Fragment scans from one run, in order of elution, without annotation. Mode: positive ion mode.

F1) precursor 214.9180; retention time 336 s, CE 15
100.9116 30
104.9580 57
106.9534 47
111.8682 43
115.0568 100
132.0804 51
132.9066 32
134.9049 26
136.9318 79
149.0008 49
190.0772 79
202.1236 34

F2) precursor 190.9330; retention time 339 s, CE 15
107.0481 100
107.0527 60
119.0464 22
121.9203 23
130.0638 25
130.9214 19
132.9069 48
132.9661 18
135.0422 77
136.0534 22
142.1012 30
148.1136 20
150.9096 53

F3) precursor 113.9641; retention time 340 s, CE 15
109.6166 100

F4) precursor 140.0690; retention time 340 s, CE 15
100.9587 100
115.0540 73

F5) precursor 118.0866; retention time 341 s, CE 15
109.7001 74
118.0859 100

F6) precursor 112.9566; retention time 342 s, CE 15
101.3819 82
109.4588 100

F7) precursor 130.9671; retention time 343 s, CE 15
126.4644 100

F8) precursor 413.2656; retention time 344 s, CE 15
148.9728 44
231.0701 48
240.8846 50
247.8454 44
248.8948 48
249.8232 43
249.8356 64
251.7927 44
258.8727 56
267.8448 81
309.7960 50
311.8399 61
323.7643 59
324.8411 80
339.8250 46
339.8329 59
360.9900 45
413.2620 100

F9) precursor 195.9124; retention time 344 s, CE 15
113.9619 25
120.9528 74
134.0622 30
136.9738 94
138.9620 100
138.9684 46
156.9652 28
183.9296 22

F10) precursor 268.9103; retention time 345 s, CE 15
128.0625 38
132.9032 100
132.9080 39
150.9158 89
156.8886 45
166.9324 61
180.9157 50
182.9304 40
184.9433 47
188.9054 74
193.8821 40
200.9425 45
207.0251 71
210.8847 66
213.9914 52
233.8547 42
237.1178 54
240.1029 40

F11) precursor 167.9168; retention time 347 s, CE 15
112.9210 58
112.9565 100
144.0720 100
166.0620 82

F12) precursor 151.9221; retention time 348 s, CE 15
113.9654 100

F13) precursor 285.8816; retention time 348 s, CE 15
143.0627 15
174.0981 10
174.9007 12
176.0850 13
190.8479 12
192.0810 9
194.8683 17
198.9516 12
209.8716 100
210.8796 20
211.8612 9
227.8847 58
228.8814 9
250.8964 21
251.2347 15
251.8933 12
252.0818 14
252.7647 10

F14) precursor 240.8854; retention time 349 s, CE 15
126.9865 55
132.9056 31
134.1673 58
143.9138 62
146.0715 48
146.0979 54
151.9189 50
156.8888 40
159.9947 40
170.8690 38
172.8655 37
174.8603 44
175.0973 52
184.7899 29
191.8729 100
196.9526 83

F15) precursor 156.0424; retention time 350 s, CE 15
111.1102 50
111.8659 100
113.0658 75
113.9668 61
115.9807 66
131.0490 50

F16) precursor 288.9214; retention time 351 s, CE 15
111.8960 24
112.8853 35
145.0527 26
147.1149 33
150.9161 100
164.0755 25
175.0417 29
180.0102 25
184.8794 27
202.1079 27
202.9167 51
218.8655 39
224.9174 27
227.8510 27
229.8702 41
232.8330 31
242.9043 45
275.9529 49

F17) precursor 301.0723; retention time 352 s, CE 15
128.8750 45
135.1149 28
144.8635 48
144.8701 100
159.0780 40
162.8393 33
168.1350 75
193.8942 33
204.8342 56
209.8713 37
214.8810 32
215.8727 69
224.8761 62
227.8872 34
228.8892 63
238.8401 36
282.8492 30
284.8823 86

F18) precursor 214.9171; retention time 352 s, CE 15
118.9202 49
127.0428 39
127.0555 88
129.0737 35
141.0108 41
154.9783 33
155.8609 37
156.9269 33
157.1708 49
174.0087 100
180.9821 45
202.0768 47
204.8282 29
213.2172 39

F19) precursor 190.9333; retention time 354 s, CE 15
107.0520 100
115.0560 67
116.0528 28
132.9019 38
134.8901 26
134.9043 27
135.0239 19
135.0410 14
135.0453 73
148.0760 23
150.9106 26
150.9158 21
153.0038 32
160.0856 26
168.9277 51

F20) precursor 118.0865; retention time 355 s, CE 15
118.0848 100

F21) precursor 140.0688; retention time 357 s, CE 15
100.9565 100

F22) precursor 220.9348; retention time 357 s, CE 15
109.0119 24
116.0666 20
120.9523 27
132.9047 21
133.9053 39
133.9111 100
134.0930 21
134.9087 42
137.9666 45
146.9286 51
149.9080 49
150.0393 22
151.9254 24
163.0750 23
178.0858 65
207.0345 21

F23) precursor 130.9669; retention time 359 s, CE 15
104.0487 100
122.9650 64

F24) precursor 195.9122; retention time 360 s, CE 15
107.0462 61
120.9540 100
124.8950 33
138.0662 23
138.9488 30
138.9600 30
138.9647 65
145.0774 36
145.9068 38
149.9059 32
154.9184 47
156.9776 36
164.0274 30
166.0666 45
169.0797 24
181.1180 47

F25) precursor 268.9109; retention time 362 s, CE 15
113.9654 42
124.9015 36
135.8675 39
158.8849 67
176.1061 47
178.8993 52
180.9191 52
182.0354 52
185.8845 100
190.8914 82
195.9081 62
198.9259 35
198.9341 63
204.8801 35
210.8824 42
212.8662 68
235.9464 39
263.1756 38

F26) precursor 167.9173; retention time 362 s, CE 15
102.9680 60
103.1123 24
104.9252 100
106.9614 93
112.9573 76
113.9646 60
130.9646 41
132.9047 43
138.1159 45
139.0524 40
152.0628 29
154.9994 41

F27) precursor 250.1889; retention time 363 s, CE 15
111.0998 4
116.1052 5
132.9039 60
134.9030 4
142.1232 4
145.8550 4
149.9071 100
150.9076 8
150.9134 8
150.9179 14
163.0086 3
167.9174 38
168.9186 5
168.9254 4
169.9127 4
174.1340 4
182.8781 4
190.9338 15

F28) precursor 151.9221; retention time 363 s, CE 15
112.9515 39
113.9634 100
126.0462 44

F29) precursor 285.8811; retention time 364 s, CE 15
120.0701 21
128.8748 30
129.9019 27
129.9915 24
159.0930 22
191.8849 18
192.8707 20
209.8690 68
209.8749 100
212.8719 24
212.8763 31
219.8423 19
227.8858 28
228.8878 34
229.8734 44
245.8972 29
268.8554 22
280.0604 40

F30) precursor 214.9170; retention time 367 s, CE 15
118.9217 61
123.9678 57
132.9007 43
138.9327 49
139.1449 39
142.9630 31
148.9355 33
150.9706 39
154.0794 31
165.2078 100
168.9293 49
172.1504 55
201.0470 53
204.8329 37
205.8789 39

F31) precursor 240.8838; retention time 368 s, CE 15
132.9020 45
133.9106 77
142.9116 61
149.9074 100
155.0409 77
158.9733 48
166.9367 81
179.9467 48
182.9839 77
185.8599 64
195.0220 84
207.9003 81

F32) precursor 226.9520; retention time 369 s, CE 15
114.9188 32
132.9037 65
134.0766 15
134.9012 11
140.8966 15
149.9078 100
150.9075 16
150.9137 13
156.8893 31
167.9136 18
167.9189 32
168.9289 11
170.0572 10
184.1057 17
185.9270 19
189.8649 23
190.9663 10
211.0636 12

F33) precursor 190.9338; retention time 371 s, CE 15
107.0499 39
107.9068 16
107.9571 22
109.1454 34
122.9708 76
130.9115 17
132.9042 55
133.0517 20
133.9019 23
133.9126 20
134.8922 15
135.0476 100
136.0509 46
149.9219 16
150.9146 15
159.0708 16

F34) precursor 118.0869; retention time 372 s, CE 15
104.4401 100

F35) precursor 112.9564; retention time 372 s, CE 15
107.6236 100

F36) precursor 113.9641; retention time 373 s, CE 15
103.6835 61
105.3455 100

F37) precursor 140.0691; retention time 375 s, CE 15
100.9570 62
100.9620 100

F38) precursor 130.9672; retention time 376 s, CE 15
120.0525 100

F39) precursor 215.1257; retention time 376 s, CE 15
110.9755 34
117.0588 27
118.8991 42
118.9394 71
120.9378 35
129.8795 32
130.9252 30
133.1013 56
134.9394 59
136.9305 49
140.9195 39
141.0119 61
147.9939 56
149.9054 40
157.0859 34
158.0983 100
194.8693 37
201.0402 73

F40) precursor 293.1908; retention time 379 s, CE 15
101.0236 57
102.9983 59
128.8866 53
140.9169 59
145.0521 67
159.1031 49
159.8798 47
169.0585 92
172.0654 71
176.9319 61
190.0920 51
193.1419 80
202.1078 100
211.8867 61
215.9141 51
234.8335 71
265.0158 49
285.1888 57

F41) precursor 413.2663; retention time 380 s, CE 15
124.9555 57
129.1036 61
144.9317 33
190.8503 39
192.1485 51
206.1425 36
210.9079 39
224.9129 36
228.8401 43
249.8293 33
283.8211 43
291.2539 42
301.1386 52
309.0302 37
330.7967 43
350.8293 66
370.8556 45
413.2630 100

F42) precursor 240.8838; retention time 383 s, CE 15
113.9635 30
118.8724 42
126.1309 32
132.9066 30
133.9139 34
144.9315 50
147.9110 62
151.9379 36
161.9077 44
165.9522 34
169.9115 50
173.1436 100
174.8660 60
180.0145 70
190.9356 66
197.2111 90
203.9773 50
223.2387 32

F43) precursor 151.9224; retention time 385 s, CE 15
113.9639 79
114.5052 100
136.8382 79

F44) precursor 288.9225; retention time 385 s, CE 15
130.9241 68
132.9058 100
156.8702 38
172.8632 52
186.8983 48
198.8743 70
200.8859 40
204.8445 70
208.8340 52
210.0254 34
212.8692 36
214.9165 44
227.9400 48
228.8822 72
229.8754 71
232.8222 38
232.9032 44
270.9002 48

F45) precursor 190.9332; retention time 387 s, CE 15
107.0498 100
110.0079 22
120.9522 40
132.9004 18
132.9072 85
134.9011 16
135.0459 66
136.1109 13
144.0507 28
150.9109 21
150.9155 23
152.9109 15
182.9775 17

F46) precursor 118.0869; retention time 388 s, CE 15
118.0865 100

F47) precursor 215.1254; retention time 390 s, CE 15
117.0592 31
118.0775 40
118.9177 52
135.1532 100
137.0367 54
140.9178 35
149.9885 46
157.9773 38
161.1134 38
186.9789 52
194.9393 48
198.0802 83
200.0682 46
201.0480 31
211.1207 29
215.1264 33

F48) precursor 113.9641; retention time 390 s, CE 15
106.9674 100
110.7659 98

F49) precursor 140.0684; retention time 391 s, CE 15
118.8772 100

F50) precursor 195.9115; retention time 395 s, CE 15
101.9271 56
106.9647 31
113.9659 36
113.9840 37
120.9522 33
126.9742 34
129.9370 100
133.9560 28
136.9713 79
138.9520 44
142.9033 33
154.9837 27
156.0766 30
156.9646 44
157.0426 37
168.9288 33
181.0750 49
181.1202 44

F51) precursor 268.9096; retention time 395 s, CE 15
112.9006 43
128.0629 100
158.8890 47
166.9354 41
168.0836 57
174.8978 34
178.9234 33
201.9949 43
202.0923 33
204.8773 37
208.8657 36
209.9030 31
210.1138 49
211.8986 49
224.9134 41
227.9284 33
238.1083 37
238.1898 79

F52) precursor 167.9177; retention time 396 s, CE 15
112.9564 100
127.2527 15

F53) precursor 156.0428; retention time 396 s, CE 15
113.9607 100
113.9653 38
115.0576 37
131.0859 43

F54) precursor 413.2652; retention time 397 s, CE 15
111.1504 58
156.8923 100
195.8852 60
196.8269 47
253.0112 74
254.1564 49
256.8499 58
257.3135 53
265.8158 53
268.7936 83
279.7707 47
284.8233 51
301.1427 51
311.8308 83
347.0790 75
357.8331 49
398.7044 70
413.2664 84

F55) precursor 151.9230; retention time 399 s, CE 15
101.1862 100

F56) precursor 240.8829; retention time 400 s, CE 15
113.0712 85
119.0000 35
141.9221 40
143.9101 65
148.1045 73
151.9269 90
165.9541 52
166.8921 48
174.1284 50
177.0234 95
185.0712 100
186.0627 62
204.8359 50
206.9038 43

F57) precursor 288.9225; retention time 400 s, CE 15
109.0659 46
110.9777 79
125.0825 83
145.0511 44
147.9823 67
164.0406 50
172.8632 54
175.0690 73
194.8721 69
196.8727 50
198.9298 65
210.8825 50
212.8764 47
224.9147 100
227.8081 54
229.8712 75
238.9421 77
260.8621 58

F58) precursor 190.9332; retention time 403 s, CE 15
106.9140 29
107.0497 82
116.0678 39
119.0282 31
127.8698 59
132.9009 43
132.9057 100
132.9162 39
133.0942 41
152.9092 57
156.1996 76
175.9168 82

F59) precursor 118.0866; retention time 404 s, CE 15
118.0853 100
118.0897 15

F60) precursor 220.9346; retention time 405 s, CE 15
107.0720 20
114.0680 17
116.0621 38
120.9245 31
120.9543 100
122.9483 51
133.9079 25
136.0219 37
138.9649 47
150.9159 41
153.9165 22
157.0126 41
157.1021 18
182.9799 24
190.9971 22
209.1146 31

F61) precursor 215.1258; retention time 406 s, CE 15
108.9576 78
110.0177 52
115.0534 62
118.9200 62
133.9134 32
143.9719 38
147.9982 33
152.9011 30
153.9786 28
155.8610 37
157.9822 28
170.1762 47
192.8883 43
198.9090 53
199.0803 38
202.0851 100
202.9785 42
215.1280 32

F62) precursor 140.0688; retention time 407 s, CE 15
100.9591 33
124.4464 100
128.2000 30

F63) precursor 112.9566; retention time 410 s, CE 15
102.0609 100

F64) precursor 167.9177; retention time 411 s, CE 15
110.9893 76
112.9528 79
113.9631 89
122.9715 100
135.0116 67
138.9880 67
152.0631 67
160.9542 95

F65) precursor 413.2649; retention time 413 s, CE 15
128.8973 54
220.8263 38
220.9990 62
228.8396 79
230.9296 46
234.9322 64
248.8318 69
249.8350 67
283.8175 41
295.8408 38
296.8391 54
300.3169 46
301.1397 44
338.7128 66
353.7805 77
355.7728 39
377.8331 46
413.2661 100

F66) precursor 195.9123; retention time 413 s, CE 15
105.9522 38
113.9429 48
113.9654 52
115.0529 39
115.9619 32
116.9500 55
118.8985 48
120.9546 100
121.9526 30
137.0731 39
137.9722 53
137.9862 29
138.9494 36
138.9545 48
138.9642 34
140.9609 64
154.9837 32
155.8584 28

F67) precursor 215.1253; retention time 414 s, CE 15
111.0929 43
117.8867 50
118.9224 47
130.9102 61
132.9308 46
132.9435 45
141.0712 30
142.9608 39
148.9335 43
149.0023 52
151.0629 54
158.9231 43
169.9132 91
171.9971 98
175.0855 50
195.9081 100

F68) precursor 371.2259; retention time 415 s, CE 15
140.9183 100
174.0084 53
186.9218 33
193.8852 29
195.8642 28
197.0660 29
207.9279 33
210.7714 29
214.8614 47
249.8093 30
264.8588 37
270.1971 29
270.8287 28
278.7517 28
292.8475 31
297.8491 28
352.2802 34
358.1202 38

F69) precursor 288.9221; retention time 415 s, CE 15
132.9057 58
156.0111 58
167.9474 53
174.8787 57
211.8676 55
211.8737 43
211.8832 53
212.8718 64
226.8951 58
229.8689 53
230.9116 60
236.9326 45
246.8920 55
248.8607 45
249.0661 49
255.1571 53
263.9030 100
269.2161 47

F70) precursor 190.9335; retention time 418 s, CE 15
107.0500 100
107.9041 8
116.9321 24
116.9453 14
119.0875 13
120.9299 10
121.0399 9
121.0790 10
132.9010 5
132.9062 35
133.9075 8
134.8904 11
135.0459 10
150.9143 10
168.9232 22
175.9196 15

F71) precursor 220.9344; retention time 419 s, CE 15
105.0325 65
106.9634 89
111.0908 47
115.0046 30
123.0749 49
125.0719 37
133.9050 33
135.0941 49
138.9632 65
141.9227 44
143.0759 51
151.9215 47
155.8610 33
160.0941 72
164.0281 32
179.0105 100
188.9417 84
207.0298 32

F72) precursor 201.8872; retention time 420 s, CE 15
102.9504 53
103.0516 100
123.9485 53
137.8644 81
138.9623 35
141.0699 51
162.9661 55
164.8998 38
185.8003 40

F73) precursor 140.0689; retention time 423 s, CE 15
126.0911 100

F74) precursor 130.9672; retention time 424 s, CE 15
119.6996 100

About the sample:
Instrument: Waters SYNAPT G2-S
